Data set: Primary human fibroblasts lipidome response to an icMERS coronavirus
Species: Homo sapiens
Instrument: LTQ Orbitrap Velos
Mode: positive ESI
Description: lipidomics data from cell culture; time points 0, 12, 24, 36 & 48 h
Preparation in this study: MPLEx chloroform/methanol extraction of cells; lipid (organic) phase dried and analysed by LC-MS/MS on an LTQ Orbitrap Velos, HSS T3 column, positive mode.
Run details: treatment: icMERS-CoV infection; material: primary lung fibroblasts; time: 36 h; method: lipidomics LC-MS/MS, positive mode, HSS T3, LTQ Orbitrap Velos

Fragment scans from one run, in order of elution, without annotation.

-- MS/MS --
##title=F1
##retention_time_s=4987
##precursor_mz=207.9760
95.0997,1%
162.1276,1%
166.0869,2%
190.1593,1%
202.2000,1%
207.9763,100%

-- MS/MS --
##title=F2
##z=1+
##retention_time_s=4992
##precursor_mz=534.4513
123.1207,7%
152.1136,7%
246.2160,11%
247.2935,8%
255.2776,20%
296.1773,18%
306.1924,12%
313.3088,14%
327.8498,9%
337.3078,8%
348.2830,12%
389.3316,7%
408.0802,10%
419.5042,11%
435.2293,11%
439.4160,33%
441.7417,7%
446.4543,28%
447.4621,18%
448.2758,7%
449.2018,31%
452.4823,8%
458.3199,9%
469.7453,10%
471.3410,24%
474.2923,83%
475.1577,42%
476.3201,66%
482.3789,12%
488.4879,19%
489.2754,13%
490.6838,14%
491.6919,9%
498.7745,9%
516.5036,97%
517.3776,100%

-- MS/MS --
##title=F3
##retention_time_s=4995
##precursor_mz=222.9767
147.0954,6%
149.1085,9%
153.0467,9%
162.0524,11%
162.9089,32%
167.0943,16%
179.8204,10%
181.0169,20%
182.0433,29%
186.9630,6%
195.2007,13%
205.1780,100%
207.1089,13%

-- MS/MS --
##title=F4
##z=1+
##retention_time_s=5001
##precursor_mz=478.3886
163.1112,6%
177.1172,15%
252.2239,7%
276.2842,5%
297.1947,7%
321.2896,6%
346.3718,9%
347.4179,10%
349.4141,15%
361.3733,6%
373.2940,11%
376.8018,11%
382.2021,5%
388.4530,6%
391.4562,24%
393.0913,18%
393.9969,18%
398.4669,6%
405.4550,6%
406.7469,5%
417.3486,26%
418.3157,28%
419.3371,57%
420.3551,33%
421.3146,12%
432.0819,11%
432.9042,12%
433.7207,19%
434.4051,16%
436.2956,12%
439.8714,11%
440.4949,7%
442.4869,23%
443.4107,18%
460.4557,82%
461.4234,100%

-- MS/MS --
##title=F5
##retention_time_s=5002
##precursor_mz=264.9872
221.9928,8%
222.9768,100%
223.9781,69%
224.9788,29%
264.9868,73%

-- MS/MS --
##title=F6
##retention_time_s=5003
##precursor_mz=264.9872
132.1163,50%
133.1315,59%
135.1506,7%
142.0937,5%
148.9752,7%
181.0785,6%
191.1774,11%
197.1830,5%
199.0208,7%
205.0718,22%
207.1131,11%
209.2203,6%
219.1937,8%
223.0892,12%
247.2215,100%
248.1582,4%

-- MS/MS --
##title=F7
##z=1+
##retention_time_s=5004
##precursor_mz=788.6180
184.0062,100%
185.0497,6%
770.7668,14%
771.7560,14%

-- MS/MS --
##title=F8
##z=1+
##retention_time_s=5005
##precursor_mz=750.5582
183.9802,83%
185.0780,25%
186.1036,14%
359.3710,14%
364.3992,30%
386.3917,16%
387.1893,16%
390.2729,63%
392.3703,13%
493.3823,13%
530.5329,13%
538.4622,23%
565.9533,10%
597.4373,9%
609.4888,18%
626.7224,100%
627.6536,23%
630.4951,14%
646.6975,20%
657.0850,11%
661.5367,24%
663.5106,13%
664.1998,13%
665.5014,11%
689.1441,10%
690.7646,21%
691.5923,10%
692.5002,23%
693.9428,19%
706.4990,10%
707.6211,10%
714.3169,9%
715.3425,25%
720.6161,11%
732.8669,79%
733.8457,23%

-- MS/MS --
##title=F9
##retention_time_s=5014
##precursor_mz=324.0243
104.9321,4%
167.0292,5%
179.0969,14%
180.1071,9%
181.0227,6%
198.1717,6%
202.1266,4%
205.0981,5%
210.2021,7%
224.2242,4%
237.2523,8%
246.2679,11%
250.1874,7%
251.1510,6%
261.1913,6%
264.0216,100%
265.1156,74%
266.0901,18%
268.2130,7%
277.1704,5%
279.2056,4%
280.2572,6%
282.1767,4%
293.9482,6%
300.2808,7%
305.2576,41%
306.2963,43%
307.3047,25%

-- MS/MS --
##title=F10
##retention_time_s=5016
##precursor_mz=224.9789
165.0882,23%
166.1157,7%
167.0717,6%
169.0622,14%
179.1026,100%
182.0830,5%
183.1393,26%
183.9803,13%
192.9359,4%
207.1238,100%
208.1908,12%

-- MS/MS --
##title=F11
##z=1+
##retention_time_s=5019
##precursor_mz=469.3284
213.1552,8%
295.2752,5%
319.2296,4%
329.3260,100%
330.3029,14%
337.3133,7%
340.2849,8%
382.2321,7%
383.3795,5%
384.6558,7%
395.4585,4%
409.1724,57%
410.2303,10%
411.2725,5%
424.4145,5%
430.5171,19%
433.3106,9%
434.3811,6%
439.6708,30%
451.4110,85%
452.4622,65%
460.7491,27%

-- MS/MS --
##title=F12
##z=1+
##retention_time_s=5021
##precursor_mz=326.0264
180.1836,5%
183.1224,7%
266.0822,100%
266.9846,59%
267.9950,12%
269.2310,5%
284.1086,7%
290.2936,8%
309.2776,14%

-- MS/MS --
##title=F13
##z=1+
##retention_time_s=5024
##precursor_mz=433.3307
85.0828,26%
98.9920,18%
113.1518,11%
127.0434,48%
141.0391,52%
148.9792,19%
178.0518,6%
211.0935,16%
275.0678,100%
289.0845,88%
293.2243,30%
307.1542,10%
319.0989,5%
321.0229,48%
322.8839,50%
339.0906,6%
362.3916,5%
373.1598,18%
374.1814,6%
375.2500,30%
376.3290,6%
389.2376,7%
397.2932,9%
415.4282,79%
416.3537,47%
424.8516,9%

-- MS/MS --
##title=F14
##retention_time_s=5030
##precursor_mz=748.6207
184.0297,100%
364.2391,8%
385.3578,4%
731.1801,11%

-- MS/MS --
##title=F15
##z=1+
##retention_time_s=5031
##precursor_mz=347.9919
112.0745,100%
164.0036,54%
176.2206,46%
231.9173,58%
252.2539,59%
254.7186,55%
258.9679,55%
288.9856,66%
294.2516,54%
297.8454,47%

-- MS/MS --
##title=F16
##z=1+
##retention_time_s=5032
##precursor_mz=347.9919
86.0404,5%
95.0974,10%
99.1387,12%
109.0721,5%
111.0679,7%
119.9812,4%
123.0467,4%
133.0743,6%
163.1683,18%
179.0375,9%
195.0750,11%
199.2532,9%
209.1305,23%
227.1475,11%
233.2629,6%
235.1734,7%
247.1698,6%
251.1824,7%
265.0936,15%
266.3315,7%
271.3156,9%
289.1935,28%
291.2000,17%
307.2228,9%
308.1284,13%
314.2397,7%
317.3118,5%
321.3697,16%
329.0244,4%
331.3954,100%
332.3287,24%

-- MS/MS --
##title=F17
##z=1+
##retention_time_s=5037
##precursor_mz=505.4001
137.0850,5%
151.1588,5%
181.1321,4%
239.2010,6%
283.0972,5%
295.1324,6%
300.3203,4%
313.1583,7%
320.2680,4%
343.2639,9%
356.3688,6%
359.2150,5%
375.2813,14%
383.2263,5%
386.2654,5%
388.1653,4%
399.0641,5%
420.2769,7%
431.3278,8%
443.7640,5%
445.3004,43%
446.1850,12%
447.2299,21%
448.3950,4%
458.2378,4%
459.5057,11%
463.1398,8%
467.1662,16%
469.4925,12%
487.4525,100%
488.5658,50%
496.9636,48%

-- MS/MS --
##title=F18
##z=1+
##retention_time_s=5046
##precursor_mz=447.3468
85.0479,20%
99.0405,17%
141.0448,74%
148.9471,7%
289.1026,100%
307.1795,30%
431.1904,4%

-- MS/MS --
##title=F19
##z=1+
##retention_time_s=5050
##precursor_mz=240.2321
86.0661,18%
100.1397,30%
121.1626,7%
141.0995,5%
150.0356,5%
152.0581,7%
158.1622,6%
165.1284,6%
169.1464,7%
178.1047,6%
179.1401,12%
181.0323,100%
182.0369,97%
194.2314,12%
196.0729,8%
196.9860,7%
198.1350,25%
199.0559,5%
222.2153,63%
223.2747,27%

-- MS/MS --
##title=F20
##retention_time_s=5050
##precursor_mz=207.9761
96.0227,1%
122.8448,1%
166.0868,2%
190.1603,1%
198.1687,1%
207.9762,100%

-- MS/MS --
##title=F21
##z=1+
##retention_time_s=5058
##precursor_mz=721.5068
183.9950,100%
185.0968,7%
195.1509,9%
267.3145,6%
281.2770,7%
295.2724,7%
357.4156,6%
370.4337,7%
387.3420,9%
391.2796,6%
413.3918,8%
421.3281,7%
434.4220,9%
470.2465,15%
574.7901,18%
580.5768,32%
587.4035,6%
597.6553,20%
608.4396,8%
618.7516,8%
623.5704,16%
625.3369,13%
636.2372,21%
637.2442,15%
647.5176,11%
648.6453,8%
661.5480,35%
662.6386,9%
677.7387,12%
685.3885,23%
695.1792,6%
697.1484,8%
703.7374,91%
704.6820,17%
705.5726,9%
713.7693,6%

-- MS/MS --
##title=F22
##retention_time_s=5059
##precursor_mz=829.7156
184.0029,100%
184.8536,4%
573.4862,8%
688.8144,8%
769.8387,7%
770.9913,5%
771.8306,7%
811.9070,32%
812.5891,9%
813.3459,8%

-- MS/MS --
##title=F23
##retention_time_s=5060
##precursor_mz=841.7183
183.9586,100%
365.2892,5%
529.3391,4%
559.5220,4%
586.8419,5%
717.7395,7%
721.6534,5%
756.6584,27%
757.6600,5%
781.7529,18%
782.6894,35%
783.7568,6%
799.7782,5%
823.7823,50%
824.7014,5%

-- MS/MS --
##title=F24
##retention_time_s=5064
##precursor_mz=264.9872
221.9928,9%
222.9769,100%
223.9781,74%
224.9788,30%
264.9868,72%

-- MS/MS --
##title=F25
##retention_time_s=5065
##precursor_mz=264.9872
123.0799,8%
132.0828,69%
133.0474,84%
133.9772,24%
137.1022,5%
149.1879,4%
177.1147,6%
179.2059,7%
181.1191,7%
191.1161,8%
204.1480,5%
205.1171,24%
206.2185,13%
207.0872,19%
219.0948,8%
220.2696,6%
223.1053,11%
229.2804,7%
230.2917,6%
237.2630,6%
246.2480,10%
247.2564,100%
248.2467,10%

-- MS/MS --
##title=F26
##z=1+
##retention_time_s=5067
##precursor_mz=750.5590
184.0779,53%
185.0636,26%
186.0961,15%
264.1803,6%
267.2841,8%
275.2686,7%
361.3309,7%
364.3157,53%
365.3430,14%
386.4282,6%
387.3581,9%
390.4202,57%
507.5920,7%
529.3115,6%
563.4522,6%
579.8152,9%
603.8820,7%
609.6146,16%
610.6882,9%
626.7030,100%
649.7440,7%
658.8893,9%
662.9760,20%
665.3815,9%
668.2693,8%
673.3598,6%
676.7257,7%
690.7952,10%
691.9836,12%
692.6736,6%
714.5545,11%
715.6059,12%
732.7809,54%
733.6725,28%
741.2032,6%
742.1414,7%

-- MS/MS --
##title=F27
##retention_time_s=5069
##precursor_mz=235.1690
118.0473,100%
175.0844,5%
179.1234,5%
193.0208,11%
217.1064,16%

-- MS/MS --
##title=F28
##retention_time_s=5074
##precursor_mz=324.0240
111.0686,5%
139.0045,4%
179.0761,19%
179.9686,12%
180.9419,4%
193.1024,7%
210.1797,5%
212.1289,8%
226.1775,5%
228.1389,4%
252.2596,4%
253.2260,4%
262.2911,4%
263.2716,9%
264.0558,81%
265.0949,89%
266.1107,29%
267.1542,10%
281.1319,6%
282.2435,17%
282.9183,6%
287.2752,8%
288.2649,15%
293.3563,7%
295.7443,5%
306.3504,100%
307.2694,34%

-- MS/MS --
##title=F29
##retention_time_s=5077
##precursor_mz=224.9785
138.0004,3%
162.0010,1%
164.9225,1%
166.9573,10%
179.0269,5%
183.1126,2%
184.9670,1%
196.9657,1%
197.0381,1%
207.9746,1%
224.9789,100%

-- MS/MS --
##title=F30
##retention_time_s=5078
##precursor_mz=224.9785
109.0161,5%
123.0105,11%
127.0654,4%
151.0775,14%
154.0549,5%
165.1329,26%
166.0853,8%
179.0175,100%
183.1105,18%
183.9236,22%
189.2237,5%
193.1478,4%
197.0515,5%
206.2482,6%
207.1483,97%

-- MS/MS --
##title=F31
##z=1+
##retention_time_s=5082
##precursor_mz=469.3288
159.1609,4%
241.1622,4%
289.1920,5%
297.2291,5%
319.1504,5%
329.2684,100%
330.2951,11%
338.2731,6%
339.3694,6%
384.1366,5%
387.3182,5%
391.3649,11%
395.4081,8%
409.3051,42%
410.2800,16%
411.4044,20%
423.3612,5%
426.9063,7%
427.5171,8%
430.7509,17%
439.3570,5%
451.4919,72%
452.5105,68%
460.4435,5%
461.1354,5%

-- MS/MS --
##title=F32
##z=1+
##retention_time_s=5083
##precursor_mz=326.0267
164.1830,6%
238.2610,4%
251.1779,6%
266.0039,100%
267.0603,37%
268.1468,10%
284.2759,6%
307.3465,13%
308.3056,41%
309.2638,20%

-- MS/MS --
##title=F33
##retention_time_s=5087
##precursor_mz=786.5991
184.0128,100%
504.4744,5%
727.6588,14%
728.5237,6%
768.6880,12%
769.5016,7%

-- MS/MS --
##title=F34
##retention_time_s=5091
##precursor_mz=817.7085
183.9893,100%
184.9785,20%
757.6698,9%
758.8302,5%
799.7488,24%
800.5237,7%

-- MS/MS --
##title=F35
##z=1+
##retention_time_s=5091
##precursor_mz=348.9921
121.1024,72%
224.2069,47%
247.1316,47%
288.9802,100%

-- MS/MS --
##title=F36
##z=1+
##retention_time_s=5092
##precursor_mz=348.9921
92.0968,11%
127.0010,8%
135.0755,8%
139.0192,13%
144.0656,17%
149.0584,9%
150.9920,6%
159.0705,6%
163.0437,6%
191.0310,5%
195.2349,8%
198.1223,6%
223.0763,18%
233.2696,14%
237.0111,7%
246.1942,11%
250.9631,11%
255.1468,15%
265.2874,12%
267.1921,19%
275.2262,10%
279.0653,7%
285.1059,14%
286.2411,6%
287.1941,10%
289.1266,30%
291.0975,35%
303.2065,23%
307.3091,24%
308.1080,6%
312.3029,6%
313.2260,13%
318.7690,11%
330.3198,14%
331.2654,100%
332.3067,5%

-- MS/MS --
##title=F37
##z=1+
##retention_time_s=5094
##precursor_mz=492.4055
109.0785,7%
192.9990,7%
214.1296,5%
236.0193,4%
270.1767,27%
289.1018,5%
310.8954,6%
325.2843,12%
336.3491,5%
352.4074,6%
373.0493,9%
374.3685,6%
376.2655,5%
381.0942,5%
386.0936,5%
389.0458,6%
390.0922,8%
407.1470,14%
411.0103,5%
418.3163,8%
424.0193,5%
429.1267,4%
432.2624,42%
433.5323,47%
434.3046,18%
436.4432,6%
437.1460,12%
447.4206,100%
448.4499,8%
449.3701,10%
457.3393,13%
459.3755,5%
474.5434,89%
475.4586,50%
476.4569,6%
483.7584,35%

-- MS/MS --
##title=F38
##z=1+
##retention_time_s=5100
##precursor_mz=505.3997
173.0882,4%
181.1288,5%
301.0576,7%
302.2456,5%
328.1857,4%
348.2635,6%
355.2606,6%
361.4413,5%
372.3712,6%
374.1280,5%
405.4813,6%
417.4556,11%
419.2787,7%
420.1630,9%
433.4012,4%
441.8617,5%
445.3408,21%
447.0922,35%
459.4335,5%
461.4509,8%
462.2957,8%
468.2921,4%
487.4750,100%
488.4025,28%
489.1877,11%
494.8950,4%
495.7568,6%
497.1208,43%

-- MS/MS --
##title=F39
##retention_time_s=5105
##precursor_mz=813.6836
184.0504,100%
728.6129,6%
754.0484,5%
754.7816,12%
795.2387,4%
795.8773,26%

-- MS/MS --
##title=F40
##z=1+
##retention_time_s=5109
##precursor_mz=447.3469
85.0300,21%
99.0158,18%
141.0363,69%
148.9883,8%
289.0644,100%
307.1359,34%
